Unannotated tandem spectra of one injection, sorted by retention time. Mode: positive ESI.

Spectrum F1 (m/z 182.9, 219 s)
#mass/charge	intensity
73.9	0.45
81.9	0.27
97.8	0.55
98.8	0.55
104.8	0.46
107.3	0.62
115.8	1.00
116.7	0.41
119.8	0.49
124.8	0.67
124.9	0.17
133.8	0.42
138.7	0.42
140.7	0.81
148.7	0.40
152.7	0.49
156.7	0.53
174.7	0.48
182.6	0.41

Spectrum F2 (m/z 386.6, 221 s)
#mass/charge	intensity
101.9	0.04
114.0	0.04
119.9	0.04
123.9	0.04
127.1	0.04
147.3	0.04
148.2	0.05
175.8	0.04
177.8	0.27
178.8	0.07
195.8	0.06
204.8	1.00
205.8	0.11
220.2	0.04
230.7	0.06
241.1	0.05
290.4	0.04

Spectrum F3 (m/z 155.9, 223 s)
#mass/charge	intensity
74.6	0.24
81.5	0.29
84.7	0.49
117.7	0.26
129.8	0.33
133.8	1.00
134.7	0.41
138.8	0.33
142.8	0.54
144.7	0.64
151.7	0.43
152.7	0.57

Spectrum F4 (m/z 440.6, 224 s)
#mass/charge	intensity
104.9	0.45
106.4	0.38
124.7	0.45
156.8	0.46
168.9	1.00
184.9	0.50
186.8	0.47
196.8	0.66
197.8	0.43
242.2	0.42
243.8	0.43
252.9	0.39
261.6	0.44
273.8	0.40
296.6	0.40
304.1	0.40
304.6	0.38
322.6	0.38
358.6	0.43
369.1	0.42
370.5	0.42
436.5	0.51

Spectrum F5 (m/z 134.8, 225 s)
#mass/charge	intensity
89.1	0.21
96.1	0.57
118.8	0.85
119.0	0.23
119.9	0.64
120.7	1.00
134.8	0.89

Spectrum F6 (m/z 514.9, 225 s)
#mass/charge	intensity
98.5	0.36
128.9	0.43
135.9	0.47
143.9	0.36
188.8	0.37
214.8	0.36
226.7	0.46
243.7	0.43
282.7	0.39
283.7	1.00
284.7	0.46
341.6	0.37
383.8	0.41
385.0	0.37
391.1	0.39
440.3	0.40
446.1	0.49
455.6	0.37
462.6	0.37
470.5	0.39
505.5	0.39
511.1	0.49

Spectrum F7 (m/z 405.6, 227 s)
#mass/charge	intensity
110.9	0.47
128.9	0.47
132.8	0.45
143.8	0.55
158.8	0.45
165.9	0.44
176.8	0.45
201.8	0.46
204.8	0.47
232.6	0.50
238.7	0.47
242.5	0.54
267.2	0.55
317.4	0.61
323.6	0.46
344.2	0.46
345.8	0.56
347.3	0.46
366.3	0.52
402.6	0.53
403.6	0.46
405.6	1.00

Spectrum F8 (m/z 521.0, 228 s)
#mass/charge	intensity
49.7	0.69
119.9	0.75
129.9	0.78
192.8	0.69
222.8	0.73
323.5	0.76
382.6	1.00
385.1	0.76
388.7	0.81
390.3	0.73
394.9	0.72
396.1	0.81
417.0	0.78
418.0	0.82
424.4	0.73
427.4	0.79
431.8	0.75
445.9	0.76
450.8	0.85
458.5	0.81
489.7	0.75
497.7	0.84

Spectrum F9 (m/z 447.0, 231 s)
#mass/charge	intensity
101.9	0.52
123.9	0.51
128.9	0.45
132.9	0.75
140.9	0.49
143.8	0.81
146.9	0.61
154.8	0.80
154.8	1.00
187.8	0.62
231.8	0.69
239.7	0.47
260.5	0.59
291.2	0.56
311.6	0.52
362.6	0.54
374.5	0.55
381.2	0.47
396.2	0.50
405.0	0.54
412.6	0.49
447.0	0.89

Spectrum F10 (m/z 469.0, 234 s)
#mass/charge	intensity
68.9	0.62
77.9	0.62
105.1	0.55
121.9	0.55
123.8	0.61
129.4	0.47
132.9	1.00
133.4	0.52
143.8	0.81
165.8	0.57
176.8	0.71
280.8	0.49
319.4	0.55
336.7	0.59
340.4	0.59
353.7	0.49
372.3	0.52
390.4	0.52
400.4	0.58
411.6	0.66
429.4	0.55
467.5	0.48

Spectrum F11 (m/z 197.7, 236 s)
#mass/charge	intensity
54.5	0.35
61.0	0.10
62.5	0.34
70.7	0.24
82.1	0.18
98.2	0.24
106.9	0.25
116.6	0.22
116.7	0.24
116.9	0.17
116.9	0.11
117.0	0.06
120.8	0.26
128.7	0.22
138.7	1.00
140.7	0.49
154.7	0.24
156.7	0.60
158.7	0.59
174.7	0.94
175.7	0.34
179.7	0.22

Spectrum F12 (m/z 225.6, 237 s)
#mass/charge	intensity
66.3	0.34
80.9	0.35
101.8	0.33
104.8	0.44
116.8	0.38
120.8	0.42
129.7	0.49
135.9	0.40
136.7	0.37
136.8	0.44
138.7	1.00
140.7	0.34
141.8	0.37
146.7	0.37
154.7	0.32
154.8	0.53
156.7	0.75
156.7	0.34
160.2	0.52
165.2	0.31
166.7	0.37
181.7	0.41

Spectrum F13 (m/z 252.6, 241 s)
#mass/charge	intensity
90.3	0.24
112.7	0.24
120.8	0.25
130.8	0.24
132.9	0.25
143.8	0.26
155.5	0.23
163.9	0.27
172.7	0.32
175.0	0.09
178.6	0.21
180.7	0.28
183.7	0.23
190.9	0.11
196.7	0.27
198.6	0.53
199.6	0.38
202.6	0.33
218.6	0.24
234.6	1.00
252.3	0.14
252.5	0.25

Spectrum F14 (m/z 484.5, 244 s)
#mass/charge	intensity
115.9	0.61
139.8	0.37
200.5	0.46
209.8	0.38
220.6	0.54
226.8	0.53
228.7	0.44
228.8	0.37
230.7	0.38
241.7	0.42
241.8	0.40
254.7	0.42
260.7	0.46
270.6	0.36
278.7	0.39
308.6	0.50
334.7	0.43
387.2	0.54
391.3	0.45
395.2	1.00
400.2	0.42
419.5	0.52

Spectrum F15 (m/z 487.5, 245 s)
#mass/charge	intensity
115.9	0.45
146.9	0.60
147.8	0.51
154.8	0.45
172.8	0.46
226.3	0.47
280.7	0.54
282.5	0.62
311.4	0.54
321.1	0.57
371.7	0.57
382.4	0.53
392.3	0.48
394.4	0.49
396.2	0.49
397.2	0.49
417.2	0.48
428.2	0.60
429.2	0.51
441.6	0.46
485.5	0.48
487.5	1.00

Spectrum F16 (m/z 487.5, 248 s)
#mass/charge	intensity
119.9	0.49
127.2	0.50
158.8	0.47
182.8	0.56
208.8	0.48
217.7	0.54
228.8	0.49
230.8	0.50
257.7	0.45
266.7	0.49
282.5	0.59
301.9	0.47
326.5	0.49
359.0	0.52
368.6	0.46
383.0	0.58
392.9	0.64
412.6	0.48
429.2	0.45
443.2	0.47
459.0	0.64
487.5	1.00

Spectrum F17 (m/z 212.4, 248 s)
#mass/charge	intensity
57.4	0.22
88.8	0.20
90.4	0.20
92.7	0.26
106.8	0.22
107.8	0.23
111.9	0.26
115.8	0.23
119.8	0.22
133.8	1.00
134.3	0.23
138.7	0.25
138.9	0.27
139.7	0.21
142.8	0.24
143.8	0.21
159.8	0.17
167.7	0.22
168.7	0.20
171.9	0.18
194.0	0.19
194.1	0.20

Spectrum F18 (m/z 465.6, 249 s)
#mass/charge	intensity
80.3	0.48
119.9	0.55
157.8	0.57
181.5	0.41
208.8	0.59
240.8	0.42
279.6	0.64
285.4	0.45
294.8	0.81
318.7	0.60
319.7	0.42
322.5	0.50
336.7	1.00
337.7	0.48
352.3	0.41
356.6	0.44
362.7	0.45
390.3	0.45
390.7	0.52
411.6	0.54
412.6	0.56
445.6	0.41

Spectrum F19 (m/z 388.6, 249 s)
#mass/charge	intensity
63.7	0.26
110.9	0.20
127.8	0.22
142.8	0.21
154.8	0.22
194.2	0.31
194.8	0.21
195.2	0.27
201.8	0.22
204.8	0.21
236.8	0.25
270.4	0.32
284.5	0.31
302.4	0.22
304.4	0.28
322.4	0.25
324.3	0.21
327.6	0.24
347.3	0.22
370.3	0.24
377.3	0.22
388.6	1.00

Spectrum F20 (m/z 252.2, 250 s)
#mass/charge	intensity
75.8	0.50
99.7	0.48
114.8	0.48
148.9	0.34
149.1	0.39
166.7	0.46
169.8	0.45
172.7	0.47
175.7	0.43
184.8	0.35
194.3	0.59
198.6	0.66
198.6	0.46
199.6	0.43
203.8	0.56
212.6	0.46
224.6	0.43
229.7	0.46
234.6	0.59
240.7	0.50
249.8	0.42
252.5	1.00

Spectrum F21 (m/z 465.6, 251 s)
#mass/charge	intensity
54.4	0.49
55.7	0.46
65.0	0.44
94.9	0.43
123.9	0.44
130.9	0.58
156.9	0.67
176.9	0.43
184.8	0.49
208.8	0.52
210.8	0.52
212.8	0.79
234.8	0.43
254.8	0.44
289.7	0.44
299.9	0.55
318.7	1.00
327.6	0.62
336.7	0.96
370.3	0.50
406.2	0.48
411.6	0.81

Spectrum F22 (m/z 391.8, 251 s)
#mass/charge	intensity
95.9	0.37
179.8	0.39
193.8	0.48
194.2	0.46
195.7	0.35
200.8	0.42
223.6	0.37
229.6	0.38
230.6	0.37
231.1	0.43
231.6	0.86
237.6	0.46
260.5	0.43
300.4	0.43
312.4	0.42
320.9	0.42
323.4	0.46
323.6	0.34
334.6	0.54
351.4	0.36
361.1	0.36
388.6	1.00

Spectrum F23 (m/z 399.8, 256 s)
#mass/charge	intensity
46.5	0.37
92.9	0.42
128.9	0.36
149.9	0.38
210.7	0.44
212.8	0.37
229.7	0.42
230.6	1.00
231.1	0.38
232.1	0.40
237.6	0.39
238.6	0.38
243.2	0.42
283.4	0.47
311.6	0.38
321.4	0.36
323.4	0.38
359.7	0.42
374.3	0.38
396.6	0.42
396.7	0.65
397.7	0.43

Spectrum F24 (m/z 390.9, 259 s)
#mass/charge	intensity
65.5	0.42
113.9	0.34
148.8	0.39
148.9	0.38
186.8	0.34
194.2	0.36
195.2	0.77
196.2	0.44
229.6	0.99
230.6	1.00
231.6	0.65
233.2	0.45
266.7	0.36
276.5	0.34
310.1	0.34
323.4	0.50
338.3	0.37
362.5	0.39
370.3	0.39
388.6	0.43
389.3	0.34
390.6	0.36

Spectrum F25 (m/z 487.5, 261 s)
#mass/charge	intensity
76.1	0.14
78.7	0.14
98.8	0.14
135.8	0.15
156.8	0.13
182.2	0.13
186.3	0.13
250.7	0.18
309.1	0.19
314.4	0.15
337.7	0.15
342.6	0.18
350.6	0.13
394.2	0.14
410.2	0.14
412.5	0.14
429.2	0.24
446.2	0.14
447.2	0.15
447.5	0.15
469.5	0.19
487.5	1.00

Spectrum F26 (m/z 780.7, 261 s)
#mass/charge	intensity
133.8	0.35
134.8	0.32
180.8	0.45
204.8	0.36
296.6	0.43
308.7	0.28
323.7	0.36
333.6	0.30
448.4	0.42
462.3	0.35
481.1	0.40
485.5	0.38
522.6	0.36
618.8	0.39
621.7	0.37
627.6	0.28
648.2	0.27
650.2	0.35
692.9	0.36
731.6	0.37
732.9	0.36
780.7	1.00

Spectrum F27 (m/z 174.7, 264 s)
#mass/charge	intensity
65.8	0.35
70.9	0.28
80.2	0.34
82.6	0.36
83.6	0.45
102.5	0.42
108.5	0.38
116.7	0.26
120.9	0.47
121.8	0.34
130.8	0.42
132.7	0.47
133.8	0.77
138.7	0.41
139.7	0.31
140.7	0.23
152.7	0.28
156.7	0.83
158.7	0.23
174.7	1.00

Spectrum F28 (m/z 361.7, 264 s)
#mass/charge	intensity
50.2	0.38
157.8	0.48
158.9	0.38
170.8	0.39
193.8	0.45
194.6	0.40
230.7	0.39
231.8	0.38
234.7	0.41
236.7	0.41
251.7	0.38
263.9	0.39
274.5	0.47
289.1	0.47
289.7	0.49
291.9	0.50
299.8	1.00
301.9	0.39
338.4	0.53
339.4	0.53
356.3	0.46
361.8	0.48

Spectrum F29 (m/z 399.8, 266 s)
#mass/charge	intensity
61.3	0.30
111.9	0.30
181.2	0.27
194.2	0.54
195.7	0.29
229.6	1.00
230.6	0.52
231.6	0.67
233.6	0.27
237.6	0.40
238.6	0.57
238.7	0.28
239.6	0.29
240.1	0.28
263.0	0.29
278.4	0.27
292.1	0.35
298.7	0.29
320.6	0.29
374.3	0.36
389.3	0.45
399.5	0.27

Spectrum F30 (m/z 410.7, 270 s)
#mass/charge	intensity
101.9	0.78
111.9	1.00
125.9	0.47
128.9	0.69
135.8	0.45
203.1	0.41
224.6	0.40
230.6	0.46
252.5	0.53
253.0	0.45
265.8	0.50
273.4	0.47
274.5	0.41
274.5	0.45
303.4	0.58
307.4	0.43
332.8	0.42
333.0	0.45
366.6	0.48
370.3	0.40
374.3	0.46
408.6	0.42

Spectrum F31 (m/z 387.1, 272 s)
#mass/charge	intensity
108.9	0.47
114.9	0.40
115.7	0.45
177.8	0.45
179.3	0.55
194.8	0.57
203.8	0.48
216.6	0.40
252.5	0.48
252.5	0.43
253.8	0.42
289.8	1.00
291.8	0.37
300.4	0.38
301.6	0.44
312.4	0.66
327.3	0.40
333.4	0.38
346.4	0.47
355.6	0.38
381.7	0.54
384.8	0.49

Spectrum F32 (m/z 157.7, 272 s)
#mass/charge	intensity
64.3	0.35
83.0	0.05
84.1	0.06
86.6	0.05
88.8	0.46
93.6	0.06
97.8	0.51
98.7	0.69
115.8	0.34
116.0	0.16
117.8	0.53
133.8	1.00
134.7	0.23
134.8	0.56
138.7	0.51
142.8	0.66
152.7	0.40

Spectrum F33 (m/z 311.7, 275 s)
#mass/charge	intensity
110.8	0.48
117.8	0.44
128.8	0.58
128.9	0.46
137.9	0.41
156.6	0.51
178.7	0.56
179.3	0.49
212.8	0.38
214.3	0.44
218.6	0.49
224.6	0.47
234.8	0.59
241.5	0.59
258.5	1.00
266.7	0.49
273.6	0.45
278.4	0.54
278.5	0.49
288.4	0.48
294.4	0.54
303.9	0.47

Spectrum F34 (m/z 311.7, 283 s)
#mass/charge	intensity
134.9	0.63
147.8	0.39
148.8	0.42
149.8	0.58
160.9	0.50
166.8	0.44
179.7	0.39
197.1	0.37
212.6	0.59
216.5	0.46
223.2	0.45
224.5	0.37
228.6	0.42
239.5	0.51
247.5	0.40
251.5	0.41
255.8	0.41
276.5	1.00
278.5	0.39
295.4	0.53
299.4	0.46
311.8	0.39

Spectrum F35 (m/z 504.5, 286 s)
#mass/charge	intensity
130.8	0.19
147.9	0.23
196.9	0.21
214.8	0.30
226.8	0.22
240.7	0.24
277.7	0.26
322.0	0.19
322.1	0.20
324.3	0.21
336.8	0.20
338.1	0.23
342.5	0.21
348.2	0.19
361.5	0.25
367.8	0.20
390.2	0.23
400.6	0.19
414.2	0.22
486.6	0.23
504.5	0.27
504.5	1.00

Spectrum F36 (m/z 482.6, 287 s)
#mass/charge	intensity
46.1	0.26
99.7	0.26
128.2	0.27
197.8	0.28
198.8	0.43
206.7	0.31
224.8	0.39
226.8	0.44
228.8	0.26
244.0	0.25
303.7	0.27
317.8	0.25
333.0	0.29
336.7	0.85
337.7	0.44
338.7	0.38
365.9	0.25
407.0	0.24
411.6	1.00
412.6	0.45
429.6	0.32
455.1	0.26

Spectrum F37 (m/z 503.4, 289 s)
#mass/charge	intensity
94.1	0.04
148.9	0.04
175.8	0.05
195.3	0.05
214.8	0.05
308.6	0.05
309.6	0.05
313.2	0.04
360.7	0.04
389.7	0.04
414.2	0.06
461.5	0.05
475.4	0.04
480.5	0.05
485.5	0.12
485.5	0.04
486.4	0.06
487.5	0.04
487.5	0.06
488.6	0.05
501.5	0.05
503.4	1.00

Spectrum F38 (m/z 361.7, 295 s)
#mass/charge	intensity
101.9	0.21
110.9	0.22
112.9	0.21
131.9	0.50
132.9	0.26
145.9	0.45
185.8	0.21
193.8	0.23
200.8	0.29
218.6	0.22
219.6	0.24
231.7	0.26
236.7	0.46
255.8	0.58
260.5	0.23
266.8	0.25
290.4	0.22
299.8	1.00
300.6	0.26
320.4	0.26
331.7	0.21
361.8	0.35

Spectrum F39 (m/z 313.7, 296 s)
#mass/charge	intensity
67.5	0.47
80.6	0.50
94.9	0.40
116.9	0.43
148.8	0.42
156.9	0.45
178.9	0.43
183.8	0.45
200.8	1.00
204.3	0.54
206.8	0.55
218.7	0.61
226.7	0.42
233.7	0.47
236.7	0.55
254.7	0.42
263.1	0.53
265.8	0.45
271.7	0.41
292.5	0.51
294.4	0.46
303.8	0.63

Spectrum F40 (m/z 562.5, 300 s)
#mass/charge	intensity
76.6	0.19
143.8	0.20
212.8	0.21
288.5	0.18
314.7	0.20
315.5	0.23
321.5	0.19
334.3	0.19
342.2	0.24
352.3	0.20
356.4	0.19
359.3	0.18
392.6	0.18
417.1	0.19
442.5	0.19
458.6	0.29
464.5	0.21
474.2	0.20
530.0	0.19
535.4	0.21
562.2	0.18
562.5	1.00

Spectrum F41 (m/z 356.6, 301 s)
#mass/charge	intensity
46.6	0.50
124.8	0.41
144.9	0.43
146.8	0.49
174.7	0.43
182.6	0.43
191.7	0.55
194.6	0.87
198.8	0.49
201.6	0.56
202.7	0.49
230.6	1.00
270.6	0.50
276.5	0.55
283.4	0.50
290.4	0.45
298.7	0.46
299.0	0.44
300.6	0.42
309.8	0.43
326.3	0.48
343.3	0.43

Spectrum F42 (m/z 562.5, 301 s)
#mass/charge	intensity
68.3	0.16
87.9	0.18
118.9	0.12
135.9	0.13
242.8	0.16
264.7	0.14
288.4	0.13
313.7	0.12
327.9	0.16
330.7	0.14
348.5	0.16
396.5	0.14
398.6	0.13
409.1	0.12
410.1	0.15
429.1	0.15
446.4	0.13
491.2	0.13
495.6	0.12
504.8	0.18
557.9	0.13
562.5	1.00

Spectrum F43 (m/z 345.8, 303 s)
#mass/charge	intensity
131.9	0.38
138.7	0.33
153.8	0.39
156.7	0.28
193.8	0.38
201.8	0.32
220.6	0.33
225.9	0.37
226.7	0.39
243.6	0.38
258.9	0.37
269.5	0.52
273.4	0.37
278.0	0.43
283.8	1.00
284.8	0.38
290.7	0.38
301.8	0.38
302.5	0.31
327.8	0.32
340.6	0.32
345.8	0.89

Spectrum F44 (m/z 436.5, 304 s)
#mass/charge	intensity
98.9	0.24
111.9	0.19
125.9	0.19
128.9	0.71
135.9	0.26
176.7	0.23
199.7	0.19
202.9	0.19
212.1	0.23
221.8	0.22
277.8	0.30
330.0	0.22
333.8	0.20
346.5	0.22
346.6	0.20
348.3	0.23
360.3	0.35
373.2	0.26
404.4	0.26
419.7	0.19
436.4	0.20
436.5	1.00

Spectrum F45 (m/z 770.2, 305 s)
#mass/charge	intensity
134.8	0.22
135.8	0.26
299.9	0.19
332.6	0.18
356.6	0.23
358.6	0.26
374.6	0.17
404.6	0.18
436.5	1.00
437.5	0.50
453.4	0.19
514.4	0.34
554.2	0.26
585.8	0.21
598.4	0.29
602.8	0.22
607.2	0.19
644.0	0.22
650.1	0.19
657.3	0.17
766.3	0.21
767.1	0.19

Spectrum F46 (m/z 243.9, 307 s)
#mass/charge	intensity
55.0	0.56
83.1	0.36
101.8	0.51
103.9	0.60
107.9	0.46
111.8	0.37
111.9	0.43
115.8	0.58
116.9	0.43
131.8	0.58
134.7	0.47
147.8	0.49
152.7	0.38
156.8	0.40
180.8	0.45
208.6	1.00
212.6	0.50
213.6	0.61
218.7	0.37
221.6	0.53
230.6	0.45
239.6	0.54

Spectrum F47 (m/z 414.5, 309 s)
#mass/charge	intensity
48.7	0.37
54.7	0.30
64.2	0.34
107.2	0.26
118.9	1.00
136.8	0.30
182.8	0.31
196.8	0.33
212.9	0.29
267.8	0.42
283.7	0.31
328.3	0.26
328.4	0.29
333.8	0.28
334.3	0.30
339.7	0.26
339.8	0.28
394.8	0.40
411.7	0.48
412.7	0.45
414.5	0.30
414.7	0.27

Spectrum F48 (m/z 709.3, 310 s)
#mass/charge	intensity
144.0	0.08
162.9	0.10
184.8	0.11
243.7	0.11
332.0	0.10
340.7	0.08
358.6	0.13
370.6	0.10
372.6	0.09
391.5	0.14
406.8	0.12
417.5	0.10
419.5	0.10
432.6	0.10
436.5	1.00
437.5	0.25
437.8	0.09
479.0	0.09
572.4	0.09
613.3	0.10
625.7	0.08
663.1	0.09

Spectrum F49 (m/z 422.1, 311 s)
#mass/charge	intensity
95.9	0.39
122.5	0.36
125.9	0.42
128.9	0.28
128.9	0.29
137.8	0.40
143.8	0.69
185.8	0.30
203.8	0.31
204.4	0.30
204.8	0.27
277.8	0.35
299.8	0.46
317.8	1.00
323.3	0.30
348.8	0.94
352.7	0.31
355.7	0.28
363.3	0.29
374.6	0.45
406.7	0.36
421.7	0.34

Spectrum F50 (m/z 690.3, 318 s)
#mass/charge	intensity
178.4	0.15
209.6	0.14
225.0	0.14
236.8	0.14
282.3	0.17
314.6	0.16
316.7	0.16
339.7	0.16
340.7	0.33
356.6	1.00
357.6	0.30
419.6	0.19
428.5	0.14
443.6	0.14
448.5	0.14
472.5	0.13
507.2	0.13
518.6	0.18
594.2	0.16
625.2	0.13
632.2	0.15
687.3	0.13

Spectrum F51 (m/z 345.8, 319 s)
#mass/charge	intensity
98.5	0.09
98.9	0.12
101.9	0.10
102.9	0.10
110.9	0.09
115.6	0.09
152.8	0.10
157.8	0.13
158.8	0.13
166.8	0.09
177.0	0.10
181.7	0.09
239.7	0.12
283.7	0.10
283.8	1.00
284.8	0.22
309.4	0.12
327.8	0.13
329.7	0.11
329.8	0.09
341.7	0.09
345.8	0.23

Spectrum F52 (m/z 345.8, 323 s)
#mass/charge	intensity
45.9	0.12
87.9	0.11
148.4	0.13
152.8	0.11
166.8	0.12
182.8	0.10
188.7	0.11
202.6	0.12
202.7	0.10
210.2	0.12
223.7	0.14
228.2	0.11
230.7	0.11
243.2	0.13
245.5	0.11
250.5	0.11
250.7	0.11
261.0	0.13
283.8	1.00
284.8	0.20
327.8	0.35
345.8	0.41

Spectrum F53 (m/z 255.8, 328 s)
#mass/charge	intensity
52.0	0.11
99.2	0.11
111.9	0.10
112.9	0.10
128.0	0.10
132.8	0.11
148.8	0.11
158.9	0.10
169.8	0.10
175.8	0.12
178.8	0.10
185.7	0.11
198.6	0.12
210.7	0.13
213.6	0.20
228.8	0.12
234.6	0.12
235.6	0.12
236.9	0.13
239.9	0.12
253.6	0.12
255.9	1.00

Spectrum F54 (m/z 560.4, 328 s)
#mass/charge	intensity
137.0	0.10
142.7	0.35
144.7	0.12
160.7	0.09
164.8	0.08
187.8	0.09
221.6	0.08
226.8	0.08
240.8	0.09
282.8	0.08
291.8	0.08
312.2	0.08
323.7	0.08
367.5	0.09
368.1	0.08
370.3	0.08
398.6	0.08
404.5	0.09
427.6	0.08
499.0	0.08
560.4	1.00
560.5	0.10

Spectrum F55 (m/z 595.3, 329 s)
#mass/charge	intensity
52.9	0.11
146.8	0.12
282.6	0.11
323.8	0.18
354.6	0.12
356.7	0.11
389.9	0.12
390.7	0.12
409.1	0.11
422.6	0.11
434.4	0.11
523.6	0.11
554.4	0.32
555.4	0.24
572.3	1.00
573.3	0.48
574.3	0.15
575.8	0.12
590.3	0.56
591.3	0.13
592.3	0.15
592.3	0.18

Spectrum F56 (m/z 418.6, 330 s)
#mass/charge	intensity
118.9	0.74
119.1	0.43
130.9	0.39
130.9	0.50
134.9	0.82
145.1	0.55
158.4	0.37
180.8	0.40
183.8	0.46
189.8	0.39
228.7	0.47
228.8	0.40
255.7	0.49
255.9	0.55
276.8	0.38
278.7	0.38
303.4	0.46
311.8	0.45
316.4	0.41
372.6	0.70
418.6	1.00
418.7	0.51

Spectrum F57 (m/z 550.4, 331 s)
#mass/charge	intensity
118.9	0.61
139.8	0.50
156.9	0.50
160.8	0.56
199.7	0.47
226.8	0.50
230.8	0.50
230.8	0.43
244.8	0.47
252.8	0.42
282.0	0.44
300.4	0.47
318.7	0.44
352.7	0.42
366.7	0.55
386.6	0.49
410.5	0.44
434.6	0.57
452.6	1.00
452.7	0.44
453.6	0.85
494.5	0.43

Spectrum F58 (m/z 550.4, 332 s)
#mass/charge	intensity
106.9	0.48
184.8	0.41
198.8	0.44
252.2	0.46
266.8	0.44
270.8	0.41
273.5	0.46
284.8	0.46
294.6	0.41
329.5	0.44
336.6	0.47
387.5	0.44
423.8	0.46
434.6	0.86
452.4	0.46
452.5	0.49
452.6	1.00
453.6	0.95
454.6	0.88
459.6	0.44
540.5	0.47
546.5	0.42

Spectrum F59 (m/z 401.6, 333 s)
#mass/charge	intensity
54.2	0.26
130.9	0.26
131.9	0.27
160.9	0.26
173.8	0.87
229.8	1.00
236.6	0.35
241.7	0.29
247.7	0.27
248.7	0.25
270.6	0.26
271.5	0.27
285.7	0.56
286.6	0.28
317.8	0.25
332.4	0.30
334.6	0.28
341.7	0.35
357.6	0.27
357.7	0.30
390.5	0.26
399.7	0.42

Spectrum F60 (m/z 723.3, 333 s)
#mass/charge	intensity
94.9	0.23
169.9	0.22
304.4	0.26
309.8	0.37
347.5	0.31
365.5	0.27
370.6	0.39
372.6	0.67
376.6	0.28
381.5	0.22
386.7	0.22
420.5	0.26
436.5	1.00
437.5	0.48
462.1	0.22
463.0	0.23
487.9	0.25
568.9	0.22
607.2	0.23
630.2	0.28
664.0	0.22
704.3	0.24

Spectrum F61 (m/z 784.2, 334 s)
#mass/charge	intensity
168.8	0.12
183.8	0.09
262.1	0.08
322.7	0.09
331.5	0.11
354.3	0.10
358.7	0.08
367.7	0.42
368.7	0.09
370.6	0.09
372.6	0.10
377.7	0.08
380.5	0.10
385.7	0.10
436.5	1.00
437.4	0.09
437.5	0.39
438.5	0.09
660.2	0.10
769.1	0.10
780.1	0.10
781.2	0.08

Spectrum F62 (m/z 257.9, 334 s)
#mass/charge	intensity
61.7	0.35
98.8	0.38
99.9	0.37
104.8	0.43
108.0	0.40
118.9	0.39
122.9	0.38
134.8	0.33
134.9	0.35
150.9	0.38
157.8	0.40
164.8	0.39
180.8	0.34
190.7	0.34
192.6	0.33
198.6	0.34
216.6	0.76
218.6	0.46
226.7	0.39
234.6	1.00
235.6	0.57
236.6	0.34

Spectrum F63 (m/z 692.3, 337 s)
#mass/charge	intensity
137.8	0.08
145.3	0.07
178.8	0.09
199.8	0.08
203.8	0.08
211.4	0.07
294.4	0.08
298.8	0.10
320.4	0.07
356.6	0.70
356.8	0.08
357.6	0.11
358.6	1.00
358.7	0.08
359.6	0.12
360.7	0.08
366.9	0.08
371.6	0.10
396.2	0.09
422.6	0.07
436.5	0.19
692.3	0.07

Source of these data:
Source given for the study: Bryozoans and Tunicates
MS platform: maXis
Study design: Benthic interaction samples (mostly bryozoans and tunicates) were collected from ARMS plates in Moorea.
Preparation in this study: Extracted with ethyl acetate and methanol; UPLC-MS/MS on a Bruker maXis qTOF.
Sample: method: UPLC-MS/MS qTOF maXis; extract: ethyl acetate and methanol; setting: ARMS plates, Moorea, Pacific Ocean
Dataset: Moorea Interactions 2014 UPLC-MS/MS qTOF Maxis
Tags: Test complete submission
